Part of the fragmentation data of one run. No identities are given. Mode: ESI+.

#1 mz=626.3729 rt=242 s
m/z 477.991;2  478.991;4  540.007;2  541.008;11  542.010;3  559.020;4  622.029;5  623.030;100  624.032;27.

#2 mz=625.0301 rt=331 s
m/z 393.970;2  455.987;2  475.992;2  477.988;4  540.004;11  558.014;4  622.027;100  623.029;18.

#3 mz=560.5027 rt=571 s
m/z 559.517;9  560.500;100.

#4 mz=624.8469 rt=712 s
m/z 90.978;3  158.963;8  216.922;7  226.951;6  415.968;3  475.993;3  477.988;2  540.005;12  558.014;5  622.027;100  623.031;18.

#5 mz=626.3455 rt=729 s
m/z 89.061;9  144.076;6  158.963;24  166.092;8  177.114;5  216.922;27  218.920;15  226.951;28  242.849;5  289.903;6  294.941;6  478.994;5  541.004;11  557.305;7  557.644;7  557.986;6  559.013;5  581.650;10  601.336;20  601.664;27  602.005;22  606.850;5  607.081;7  610.578;6  623.028;100  624.034;40  624.839;9  626.348;54.

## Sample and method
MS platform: impact
Run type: blank
